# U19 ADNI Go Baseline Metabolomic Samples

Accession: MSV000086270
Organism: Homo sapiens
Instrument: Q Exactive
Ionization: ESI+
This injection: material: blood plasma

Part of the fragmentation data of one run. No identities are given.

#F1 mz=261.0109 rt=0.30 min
72.081|5 80.948|95 82.945|31 84.081|3 118.086|4 130.086|4 135.003|100 136.006|3 203.052|3 216.123|14 244.118|10

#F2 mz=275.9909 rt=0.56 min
80.948|5 196.034|100 197.038|10 275.991|19

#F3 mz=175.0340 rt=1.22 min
55.935|9 72.081|9 78.998|7 88.969|12 90.948|8 97.008|21 106.992|70 107.951|9 125.003|100 125.961|11 128.951|58 129.091|17 133.927|8 134.003|8 135.945|31 146.060|13 146.961|31 148.018|7 153.956|12 158.003|45 158.961|8 175.034|28

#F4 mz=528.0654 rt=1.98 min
62.982|12 68.931|5 73.101|5 79.109|5 104.993|16 116.992|12 125.969|5 180.039|37 221.003|30 244.001|100 279.186|5 280.042|5 314.999|5 352.033|16 528.066|7

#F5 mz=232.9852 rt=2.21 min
59.987|5 87.102|5 88.022|9 91.122|5 96.922|10 113.964|9 125.936|14 134.945|5 140.073|5 153.029|100 154.032|11 164.920|20 232.985|83

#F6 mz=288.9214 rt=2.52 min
63.969|4 90.977|100 97.900|6 113.141|5 130.077|5 164.920|14 169.085|7 220.221|5 220.934|28 222.879|7 279.128|6

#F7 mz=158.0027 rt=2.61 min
55.935|26 70.959|3 72.081|8 72.938|12 78.998|13 88.969|7 90.948|13 90.977|24 97.008|48 98.097|6 106.992|82 107.951|9 113.964|50 125.003|100 125.961|7 128.951|46 131.974|18 135.945|22 141.959|4 146.961|14 148.018|3 153.956|6

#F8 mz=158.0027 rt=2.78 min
55.935|22 70.066|4 72.081|12 72.938|9 78.998|12 88.969|7 90.948|9 90.977|25 97.008|47 98.097|8 106.992|77 107.951|6 113.964|45 125.003|100 125.961|5 128.951|43 130.008|4 131.974|19 135.945|21 141.138|3 146.961|16 153.956|4

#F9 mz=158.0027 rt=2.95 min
55.935|23 70.066|5 72.081|12 72.938|9 78.998|17 88.969|8 90.948|12 90.977|33 97.008|48 98.097|8 106.992|77 107.951|6 113.964|33 125.003|100 125.961|4 128.951|39 129.979|3 130.008|4 131.974|17 135.945|20 146.961|14 153.956|5

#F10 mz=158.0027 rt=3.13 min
55.935|22 57.071|5 70.066|6 72.081|42 72.938|11 73.085|25 78.998|16 88.969|7 90.948|9 90.977|39 91.889|5 97.008|42 98.097|15 106.992|82 113.964|36 125.003|100 125.961|7 128.951|31 131.974|19 135.945|17 141.139|5 146.961|13

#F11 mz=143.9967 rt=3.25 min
58.066|3 72.081|15 84.960|49 85.077|5 97.008|4 98.060|3 98.097|5 100.112|100 102.971|12 103.956|5 114.115|36 115.119|3 120.024|15 120.981|6 121.966|26 122.019|5

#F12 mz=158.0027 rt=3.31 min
55.935|17 70.066|5 72.081|18 72.938|8 78.998|11 88.969|6 90.948|8 90.977|43 97.008|42 98.097|10 106.992|72 107.951|5 113.964|36 114.092|3 125.003|100 128.951|33 131.974|16 135.945|17 146.961|9 149.985|3 153.956|4

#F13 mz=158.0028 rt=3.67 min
55.935|26 70.066|8 72.081|28 72.938|7 78.998|18 90.948|10 90.977|67 97.008|49 98.097|18 106.992|80 107.951|5 113.964|38 114.091|5 115.123|4 125.003|100 125.961|5 128.951|24 131.974|14 135.945|11 141.138|5 141.959|4 146.961|7

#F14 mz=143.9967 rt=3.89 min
55.055|4 58.066|4 62.930|4 72.081|18 79.018|6 84.960|33 88.024|4 97.008|3 98.060|3 98.097|5 100.112|100 102.971|7 103.956|11 114.115|26 120.024|9 120.981|3 121.966|40 122.019|4

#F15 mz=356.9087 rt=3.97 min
67.947|6 80.948|10 82.945|8 90.977|100 121.124|5 127.852|5 164.920|10 193.854|6 220.934|74 288.921|31

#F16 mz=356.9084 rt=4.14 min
57.955|4 80.948|17 90.977|100 92.908|5 93.060|4 96.922|8 121.974|4 129.070|4 145.910|5 148.892|5 154.138|4 164.920|10 220.934|61 288.921|26 291.226|5

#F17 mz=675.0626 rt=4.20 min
64.978|3 90.977|50 107.890|3 243.228|4 285.286|3 315.032|100 316.036|12 325.922|3 426.865|3 493.928|3 529.120|3

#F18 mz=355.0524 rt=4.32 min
58.034|3 59.043|4 59.071|3 76.007|4 80.948|19 82.945|20 85.931|4 90.977|100 158.964|5 167.085|9 172.178|4 195.239|4 220.934|54 242.826|4 258.894|5 262.932|4 282.831|5 287.065|86 288.069|28 288.922|19 308.899|9 309.901|6

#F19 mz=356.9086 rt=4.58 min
68.042|4 80.948|13 90.977|100 96.922|7 116.049|4 156.961|5 164.921|5 220.934|55 229.752|4 249.965|5 288.922|24 337.982|4

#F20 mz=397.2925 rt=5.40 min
64.978|7 71.086|6 80.948|22 82.945|4 90.977|21 117.883|4 119.013|5 129.055|6 301.930|5 317.102|6 335.276|4 343.661|5 379.313|9 381.064|12 391.725|4 397.292|100

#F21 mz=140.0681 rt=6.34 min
55.946|3 56.943|10 57.935|4 70.066|13 72.081|4 72.938|21 74.097|69 90.948|20 97.076|4 98.097|7 98.962|9 108.959|3 111.969|5 113.964|83 114.089|3 116.972|39 118.967|8 125.972|3 129.979|3 131.974|21 140.068|100

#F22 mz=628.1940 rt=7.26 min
73.047|58 91.058|100 149.045|15 167.055|21 223.063|69 224.064|10 225.043|39 268.978|15 281.051|14 285.009|56 286.010|15 297.082|9 299.061|52 300.063|9 303.021|9 355.069|95 356.069|36 359.029|18 360.029|9 371.101|28 372.101|17 373.079|11

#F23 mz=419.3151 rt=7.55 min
57.071|32 57.956|4 60.021|4 71.086|90 85.102|45 128.941|5 149.023|100 150.027|9 265.059|5 386.473|5

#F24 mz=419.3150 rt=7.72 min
57.071|21 71.086|41 85.102|25 149.023|100 150.027|10

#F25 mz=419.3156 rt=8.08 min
57.071|26 71.086|64 72.089|7 85.102|36 149.023|100 150.027|12 172.024|4 186.818|4 257.309|4 268.920|4 354.810|4 366.882|4 386.386|4

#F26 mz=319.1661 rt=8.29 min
90.977|4 182.894|1 184.889|31 213.113|2 237.113|1 252.876|4 278.139|1 319.166|100

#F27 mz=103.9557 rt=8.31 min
58.066|34 59.061|20 60.056|14 60.065|4 60.082|4 61.085|3 62.930|100 64.017|8 64.928|11 86.061|9 103.956|3

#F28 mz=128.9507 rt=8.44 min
77.999|8 86.007|7 87.004|100 88.953|3 96.010|14 111.969|5 112.967|4 113.964|69

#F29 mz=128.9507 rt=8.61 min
77.999|7 86.007|6 87.004|100 96.010|13 97.008|3 111.969|4 113.964|63

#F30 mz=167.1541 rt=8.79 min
84.960|100 102.970|20 120.981|9 125.986|5 128.019|4 143.997|6 146.030|5 167.154|19
